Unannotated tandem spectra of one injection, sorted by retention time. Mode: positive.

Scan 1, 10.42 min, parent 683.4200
Tall, above 25% of base peak: 69.0679	157.1213	190.0060	239.8861	247.1624	329.1395	365.1927	401.1585	404.2820	429.3076	441.2421	463.1979	522.4622	526.9271	529.2791	534.4482	581.3021	584.5073	594.1892	596.2358	638.8415	642.3197	643.1682	643.2494	644.3281	653.4095	665.3455	674.4482

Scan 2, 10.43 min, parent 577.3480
Tall, above 25% of base peak: 118.9715	127.0399	140.0658	143.0714	145.1086	184.0819	209.1146	268.1665	298.1384	301.0687	317.1959	355.0846	362.1868	366.8677	394.2106	395.1962	396.1726	447.3337	456.3249	456.7954	467.3385	475.7810	515.1779	515.6617	519.2431	525.4404	532.2433	559.2664

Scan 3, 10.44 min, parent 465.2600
Tall, above 25% of base peak: 365.1994	401.2729	425.2169 | Medium, 5-25%: 121.0988	147.1214	151.1170	281.1360	281.1508	383.2649	402.2741	425.1896 | Short, below 5%: 123.1270	133.1069	137.1006	137.1283	166.1011	197.0911	221.1177	249.1962	255.1683	275.1592	289.1903	373.2756	383.2541	384.2526	401.2983	424.2483	424.2690

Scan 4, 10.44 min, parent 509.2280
Tall, above 25% of base peak: 113.1102	123.1180	300.1937	465.2492	466.2713	491.4451 | Medium, 5-25%: 71.0849	96.9192	130.0625	133.0824	204.1478	210.1327	211.2012	221.1171	282.1448	294.1929	331.2379	343.1101	354.2064	370.0522	385.8153	392.2812	395.1886	422.1705	425.1985	463.2587	475.3083	492.2563

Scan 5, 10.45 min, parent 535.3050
Tall, above 25% of base peak: 144.0665	165.0945	209.1273	243.1172	398.2824	413.1283	431.1685	450.3160	489.3194	500.3221	535.3015 | Medium, 5-25%: 194.1550	197.1988	204.1005	234.1179	263.1449	331.9256	335.2043	347.1887	382.2084	396.1953	413.8068	491.2750	492.5197	494.2875	500.3585	501.6602	518.3163

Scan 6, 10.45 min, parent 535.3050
Tall, above 25% of base peak: 155.0717	209.1255	371.1690	379.4020	395.1810	454.1905	495.2713	535.3116 | Medium, 5-25%: 89.0586	132.0840	165.0568	210.1225	233.0802	243.1370	320.1245	338.1302	350.3855	363.0173	363.7974	405.2190	413.0944	417.1716	445.2888	453.1082	454.1594	469.1785	477.3156	489.2302

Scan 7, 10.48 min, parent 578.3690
Tall, above 25% of base peak: 209.1218	578.3770 | Medium, 5-25%: 107.0810	134.0895	195.1780	210.1206	217.0634	235.1638	238.1840	253.1528	289.0574	294.7737	318.2637	357.1350	364.8518	394.1967	411.2117	419.2740	426.9827	470.0889	491.2834	492.2912	503.2199	528.4275	529.3756	535.3050	542.3457	561.3533

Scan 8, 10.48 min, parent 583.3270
Tall, above 25% of base peak: 143.1229	164.1055	193.0974	214.1567	243.1152	263.0672	271.1563	305.2508	312.1222	352.8618	372.7882	431.2643	460.7863	465.1375	508.2375	543.1915	549.5046	560.6603 | Medium, 5-25%: 89.0580	133.0856	212.9703	233.1909	239.1459	306.2220	359.9221	386.2296	409.0647	414.7083

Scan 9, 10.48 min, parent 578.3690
Tall, above 25% of base peak: 209.1178	209.1281	491.2794	578.3726 | Medium, 5-25%: 133.0833	145.1273	149.0580	165.0971	210.1128	261.1038	266.1205	301.0689	329.1636	342.1908	352.1940	367.1997	379.1054	379.1909	427.0884	429.0640	445.1501	461.2169	520.3349	520.8143	533.0967	538.0181	560.3864	562.7586

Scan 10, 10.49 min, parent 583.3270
Tall, above 25% of base peak: 133.0845	133.0932	172.9400	182.0854	197.1926	230.1804	241.2208	247.9659	261.1020	292.9929	307.1909	335.1626	343.2156	349.2538	356.2380	385.1782	418.8133	458.9164	460.2497	467.2274	470.9255	499.9515	501.0529	502.2520	509.4445	525.2556	526.2350	562.2950

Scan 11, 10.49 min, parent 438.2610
Tall, above 25% of base peak: 113.1124	122.0244	140.1074	149.0996	156.1777	159.1126	181.8052	184.1335	196.0670	223.1370	258.1997	268.1172	282.1759	302.2285	305.1513	317.2243	322.2425	324.1263	340.1595	351.1497	364.3874	366.3476	371.1550	374.2779	375.2593	375.2831	379.3138	397.1740

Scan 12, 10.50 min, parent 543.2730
Tall, above 25% of base peak: 275.2323	379.1587	463.2588	463.2711	464.2639	510.7112	543.2667 | Medium, 5-25%: 102.0577	203.0056	210.1504	233.2231	239.2419	307.1677	318.1263	318.7133	365.9658	379.1751	380.1739	385.2466	401.2256	402.1295	416.2738	443.8000	457.2199	461.2220	462.9607	500.2112	528.2922

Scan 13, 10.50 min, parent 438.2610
Tall, above 25% of base peak: 97.0740	221.1485	256.2752	350.4138	357.1697	374.1793	378.8610	397.1872	403.2767	422.0939	438.2636 | Medium, 5-25%: 107.0846	121.0241	132.0807	140.0040	150.1387	151.1477	165.1358	175.0078	203.0736	215.0195	217.1981	223.1361	262.1708	316.2939	353.1246	356.1831	397.2048

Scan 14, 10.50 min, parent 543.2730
Tall, above 25% of base peak: 379.1611	395.2202	463.2591	464.2766	482.3135	503.3078 | Medium, 5-25%: 95.0921	153.0977	219.1488	230.1225	239.0204	241.2382	308.3218	309.0547	311.2520	329.2144	353.1755	385.1687	402.1630	409.2809	422.2055	436.9796	446.1096	461.1603	462.2874	464.2516	499.2654	511.2723

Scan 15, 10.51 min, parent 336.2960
Tall, above 25% of base peak: 81.0702	91.0520	95.0858	97.1056	105.0707	107.0860	109.1018	119.0851	121.1029	123.1167	123.1233	133.1007	135.1144	147.1214	175.1503	302.2927 | Medium, 5-25%: 67.0527	69.0694	83.0841	84.0883	91.0615	93.0685	97.0988	135.1253	161.1276	163.1498	301.2875	319.2930

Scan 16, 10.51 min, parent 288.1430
Tall, above 25% of base peak: 119.0836	196.1104	196.1234 | Medium, 5-25%: 64.9886	91.0526	91.0595	93.0508	95.0849	103.0585	106.0655	119.0947	132.0925	145.0673	158.0888	159.1208	189.0670	189.0966	191.0810	191.0923	193.0968	195.1127	217.1197	219.0759	229.1964	246.1236	273.1450	273.1560	277.1350

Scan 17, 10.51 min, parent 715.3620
Tall, above 25% of base peak: 133.0921	147.1126	210.1491	222.2038	259.1233	262.1786	271.1624	361.1032	375.1805	384.9621	434.2269	456.2570	457.0542	467.2199	467.2917	474.2296	556.3344	563.1631	574.4380	588.2887	588.6794	618.3078	633.3162	634.0693	647.3914	680.4980	697.3008	697.4266

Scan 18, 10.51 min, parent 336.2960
Tall, above 25% of base peak: 81.0728	83.0877	93.0718	95.0862	97.1048	107.0862	109.1024	121.1012	123.1173	133.1036	301.2949 | Medium, 5-25%: 67.0525	69.0719	79.0523	81.0669	83.0794	84.0899	91.0560	97.0983	105.0694	111.1171	114.0932	119.0897	135.1142	135.1218	137.1315	147.1137	147.1236

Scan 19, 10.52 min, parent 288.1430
Tall, above 25% of base peak: 196.1133 | Medium, 5-25%: 91.0526	119.0785	119.0841	197.1165	215.1252 | Short, below 5%: 93.0664	119.0925	122.0963	122.1115	123.0502	136.8708	145.1039	147.0878	150.1002	159.1145	165.0813	195.1033	197.1283	207.1344	208.1165	210.1394	211.1380	230.1114	260.1552	271.2199	273.1169	273.1503

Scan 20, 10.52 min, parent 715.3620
Tall, above 25% of base peak: 715.3688 | Medium, 5-25%: 177.1133	296.0499	616.4086	697.4039 | Short, below 5%: 133.0660	133.0845	134.0907	147.1151	210.0893	275.0940	283.1781	299.1180	367.2083	384.1722	386.2394	474.7055	496.1037	503.3325	525.2406	553.1630	685.8084	698.4825	704.6298	708.7742

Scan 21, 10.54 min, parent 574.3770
Tall, above 25% of base peak: 103.0406	131.0722	149.0986	175.1031	191.1541	235.1372	235.1674	309.2065	339.8454	353.2010	417.2113	448.4244	452.7467	457.3171 | Medium, 5-25%: 97.0945	148.0701	177.0939	192.1127	279.2087	285.1824	344.1852	359.2022	369.2609	443.1859	467.2684	469.2884	487.2962	488.3109

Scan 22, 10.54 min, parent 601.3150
Tall, above 25% of base peak: 103.0352	165.1090	247.1181	306.2267	329.2516	341.1572	355.2447	358.1699	371.1744	408.1404	408.2575	415.2101	416.2689	434.1791	446.2976	451.1508	475.9619	483.2044	496.3985	502.0156	521.2104	522.2175	541.3577	542.5060	550.3558	556.3315	565.3596	585.4628

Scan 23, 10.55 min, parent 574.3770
Tall, above 25% of base peak: 103.0358	103.0430	121.0721	131.0698	133.0894	147.0652	160.0804	163.1188	165.0922	175.1030	177.0983	227.1359	235.1159	266.1556	304.1143	323.2274	410.1529	417.2183	430.2400	574.3713 | Medium, 5-25%: 124.0803	165.0988	177.1115	205.1470	323.7907	335.2301	431.6942	533.1985

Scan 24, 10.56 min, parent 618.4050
Tall, above 25% of base peak: 103.0384	147.0723	151.1080	163.1002	175.0980	177.0917	191.1450	209.1257	235.1177	247.1759	279.1981	287.0405	293.2163	297.1755	305.2499	365.2575	382.2894	397.2196	402.1232	461.2461	531.3194	535.6957	540.6871	546.3630	547.2576	553.3118	596.3892	601.3831

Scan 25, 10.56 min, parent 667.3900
Tall, above 25% of base peak: 135.1164	195.1401	327.1104	357.1232	375.2355	408.7267	409.7608	414.2483	454.2758	455.3074	465.0057	468.2775	497.7884	497.9259	521.7235	567.2697	601.3692	608.4858	616.3716	626.0464	635.1889	649.0118	649.5064 | Medium, 5-25%: 353.2422	411.0278	417.2552	545.7545	586.6130

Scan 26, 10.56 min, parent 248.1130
Tall, above 25% of base peak: 67.0536	81.0380	81.0744	95.0865	99.9843	105.0497	120.9614	121.1060	124.0865	124.0940	125.0722	125.0781	125.0843	128.0645	129.0679	138.0946	143.0946	144.0859	146.0597	165.0731	166.1268	167.0343	170.0887	184.0853	202.0990	207.0366	232.1056	233.1181

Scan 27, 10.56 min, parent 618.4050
Tall, above 25% of base peak: 103.0369	117.0958	121.0600	131.0722	147.0692	166.0984	175.1005	203.1410	211.1376	219.1066	261.2271	376.1832	461.2468	520.1336	531.3102	574.3704 | Medium, 5-25%: 163.0744	174.1292	191.1071	220.1245	236.1273	271.2042	279.0409	282.0775	297.1549	430.3041	446.2857	618.4124

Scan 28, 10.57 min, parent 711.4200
Tall, above 25% of base peak: 711.4218 | Medium, 5-25%: 248.1360	543.1984	603.3560	611.3624 | Short, below 5%: 124.0841	306.8973	376.1991	376.3322	395.1817	448.7029	452.2264	482.9767	483.1950	484.1180	506.2738	510.1511	525.1936	538.1261	542.3108	549.1040	584.3047	608.8442	644.3513	647.9058	661.9012	670.1708	694.5051

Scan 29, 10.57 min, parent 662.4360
Tall, above 25% of base peak: 87.0447	103.0449	147.0740	167.1102	175.0953	175.1070	179.1095	235.1237	235.1689	254.1576	279.1441	323.1756	341.1828	367.2502	450.8678	455.3354	476.2044	497.3037	515.4754	521.4706	574.0823	575.3530	575.3700	576.3394	582.4227	603.3788 | Medium, 5-25%: 599.4124	603.2834

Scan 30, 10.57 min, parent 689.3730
Tall, above 25% of base peak: 133.0952	242.2111	252.1239	283.1319	335.1954	357.1733	399.8704	456.2632	459.0627	477.1254	479.2496	491.1406	501.2334	513.1212	548.3787	551.3311	583.4420	591.3162	604.1656	619.9135	629.9893	631.9592	648.9308	657.3610	663.3585	663.3968	681.2747 | Medium, 5-25%: 359.2038

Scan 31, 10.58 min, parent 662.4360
Tall, above 25% of base peak: 103.0419	103.0474	121.0750	133.0907	147.0961	149.0909	166.0886	209.1215	221.1537	233.1678	235.1165	296.8700	359.2123	360.2162	408.8968	443.2882	505.2701	529.3502	575.2690	575.3450	575.3624	582.2968	608.8394	616.3539	622.1227	623.3198	639.3526	662.4434

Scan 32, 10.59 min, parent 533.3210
Tall, above 25% of base peak: 146.1045	153.0643	166.1282	187.0571	211.0972	263.1418	264.1283	275.2037	292.6817	319.1525	321.1787	334.1505	354.1594	357.1483	377.2637	389.1955	389.2455	390.9992	415.1187	423.3956	434.1741	472.3491	483.2610	485.1771	492.2382	493.2919	498.3506	510.9693

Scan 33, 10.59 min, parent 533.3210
Tall, above 25% of base peak: 126.0609	127.0599	133.0801	147.1148	175.1344	178.1146	179.0706	185.1411	217.1127	219.1338	225.9507	251.2148	293.1607	298.2764	310.1558	368.2563	405.2355	419.2992	440.2467	441.2927	443.7329	446.2763	470.2011	474.9679	498.1075	504.3232	513.4998	515.3885

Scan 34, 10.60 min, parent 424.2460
Tall, above 25% of base peak: 69.0659	85.1034	89.0521	133.0856	153.0521	169.1005	210.9234	223.2084	244.1611	255.1676	281.1420	289.1686	298.1782	321.3199	325.2045	327.0741	327.1509	334.1835	351.2474	367.1976	383.1612	383.1996	383.2160	384.1770	385.1772	385.1966	406.2379	407.1960

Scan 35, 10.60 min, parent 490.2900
Tall, above 25% of base peak: 89.0583	117.9654	134.1130	135.0833	148.0764	168.1067	168.1418	169.0708	177.1126	195.9864	199.1167	209.1157	223.1335	226.1907	240.2415	287.0838	318.2478	368.1537	375.1430	377.2781	390.8627	405.0216	409.1317	413.2506	449.2530 | Medium, 5-25%: 147.1226	165.0955	235.1811

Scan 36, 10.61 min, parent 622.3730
Tall, above 25% of base peak: 622.3790 | Medium, 5-25%: 141.1270	209.1219	369.9760	436.2471	478.3813	605.4178 | Short, below 5%: 201.0265	239.1186	287.2184	302.2776	303.2279	314.2359	333.2001	365.1512	371.7834	385.1677	390.2984	391.0090	436.1621	436.2137	483.2435	537.2064	541.7534	565.1991	595.1095	610.5327	613.8267

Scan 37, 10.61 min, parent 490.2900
Tall, above 25% of base peak: 209.1167	215.0695	247.1434	404.1891 | Medium, 5-25%: 91.0557	111.0816	130.0959	151.0761	161.0596	169.0837	190.1222	209.1285	215.1222	222.1212	233.0873	235.1598	274.1514	303.1144	334.7149	347.1660	367.8103	392.0731	400.3368	410.1765	411.3170	430.2475	431.3437	469.8582

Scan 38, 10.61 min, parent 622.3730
Tall, above 25% of base peak: 622.3695 | Medium, 5-25%: 119.9495	151.1452	238.1348	245.0785	256.3024	261.1325	323.1861	347.0884	354.8097	383.2930	389.1364	390.1842	401.1567	404.2000	404.2371	411.2299	440.2454	497.3007	498.2145	504.3547	543.3329	547.7957	551.7710	580.5427	592.8388	600.8783	606.6418

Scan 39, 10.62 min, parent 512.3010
Tall, above 25% of base peak: 89.0596	133.0770	133.0844	133.0916	172.1001	266.9604	306.9535	347.1019	358.2545	361.2748	385.2009	386.1793	417.1856	424.3658	439.2941	451.2597	472.2931	496.1141 | Medium, 5-25%: 120.9840	178.1200	209.1119	221.1377	243.1545	378.2217	393.2348	413.2000	431.8690	456.0182

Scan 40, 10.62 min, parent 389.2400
Tall, above 25% of base peak: 80.0565	82.9443	95.0518	109.9776	110.1030	147.1166	175.0391	186.0669	204.0865	246.1050	261.0359	275.1256	308.0585	317.1294	348.2380	349.2263	349.2504	381.9077	381.9542	389.2396

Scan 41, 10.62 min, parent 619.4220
Tall, above 25% of base peak: 392.2471 | Medium, 5-25%: 59.0513	89.0663	100.1148	161.1161	244.1202	290.2123	293.2239	322.0783	335.0923	336.1404	431.2599	442.3376	458.3257	477.3087	489.2920	504.2980	517.3353	520.3240	521.0969	527.0370	527.7983	534.1904	545.2833	550.4321	555.8406	580.1594	602.3676

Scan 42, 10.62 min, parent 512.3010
Tall, above 25% of base peak: 107.9746	133.0869	137.1344	235.1869	290.2213	304.0083	311.2959	357.1686	471.2011	473.3530	512.2935 | Medium, 5-25%: 59.0400	81.0699	89.0581	235.1030	243.1726	322.0463	341.1469	360.2677	383.1374	385.2609	390.1268	390.2638	411.1531	427.2539	465.2826	476.4552	495.3273

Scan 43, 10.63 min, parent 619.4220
Tall, above 25% of base peak: 115.0853	130.0517	197.1190	223.1387	269.1791	306.9087	321.1276	333.0922	369.1253	385.1971	396.1618	412.1783	415.1974	415.2914	450.2251	454.3005	463.2547	474.2411	492.1825	508.2385	533.2518	533.8130	541.3257	545.3864	561.3025	579.2557	580.2430	602.2498

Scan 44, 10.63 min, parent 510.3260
Tall, above 25% of base peak: 311.2999 | Medium, 5-25%: 102.0903	244.0930	312.3010	338.9675 | Short, below 5%: 111.0787	142.1232	144.0737	150.1335	164.1309	165.9835	173.0921	180.1080	224.1418	233.1598	240.8665	244.1541	264.1021	280.1255	287.0398	297.0953	328.1860	365.8477	411.3669	426.2102	430.3974	469.2604	469.3239

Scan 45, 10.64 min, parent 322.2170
Tall, above 25% of base peak: 91.0530	93.0759	95.0849	98.0297	98.9844	98.9920	121.0646	123.0458	123.0799	132.9885	136.0476	136.0720	140.0783	158.9935	163.1446	164.0481	171.1147	182.0724	196.1134	211.1350	221.1063	235.0090	249.0539	253.0914	259.1009	264.1877	281.1326	282.0538

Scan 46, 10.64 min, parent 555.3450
Tall, above 25% of base peak: 434.2069	555.3467 | Medium, 5-25%: 59.0504	107.0870	122.0967	173.0854	177.1130	177.1193	235.0222	239.0916	274.9323	331.1942	347.1752	371.2226	379.8958	406.2669	426.0072	442.1459	473.0760	473.2613	473.3546	500.2845	504.2025	510.9015	515.3035	520.3892	537.3369	538.3557

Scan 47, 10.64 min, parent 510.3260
Tall, above 25% of base peak: 311.2995 | Medium, 5-25%: 311.3213	312.2949	312.3083	385.1800	430.3828 | Short, below 5%: 100.1155	121.0926	140.0303	144.0740	191.1107	191.1346	200.0584	237.1524	257.1500	276.2102	289.0560	305.1103	313.1131	313.3052	341.1311	380.1883	393.2153	394.3539	415.1344	469.3391	470.2991	494.1716

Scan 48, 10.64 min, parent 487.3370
Tall, above 25% of base peak: 59.0447	93.0748	131.0880	141.0923	144.0819	175.1299	193.1298	218.9313	229.1966	235.1351	323.2629	340.1951	343.2816	345.1332	358.0388	361.2343	362.1997	362.9492	364.1975	365.1389	365.1605	365.1942	376.7675	386.1714	407.2219	427.2487	470.2085	478.4907

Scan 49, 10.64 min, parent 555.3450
Tall, above 25% of base peak: 89.0619	93.0745	96.9254	117.0898	123.0852	252.1729	256.1622	289.2219	302.8060	305.2521	306.1422	315.2570	341.2406	355.1534	357.8966	373.9990	385.1762	407.2406	430.3367	432.2608	439.2953	453.7104	467.8070	485.2841	488.2014	496.3314	498.7640	518.7354

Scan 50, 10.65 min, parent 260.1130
Tall, above 25% of base peak: 245.1232 | Medium, 5-25%: 79.0557	83.0491	109.0994	118.9231	125.8451	136.0826	168.9596	170.1107	186.1287	198.1084	202.0482	204.0931	219.0999	219.1847	229.1100	230.1070	242.0890	245.1097	246.1071	246.1248

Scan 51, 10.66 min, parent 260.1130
Tall, above 25% of base peak: 245.1196 | Medium, 5-25%: 121.0725	136.9338	137.0978	141.0094	147.0290	173.0737	178.9909	220.1075	225.8665	229.0332	231.1085	243.2158	246.1168	246.1270

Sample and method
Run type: blank
Data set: CoverCrop RootExudates LCMS/MS DDA
Keywords: cover crops
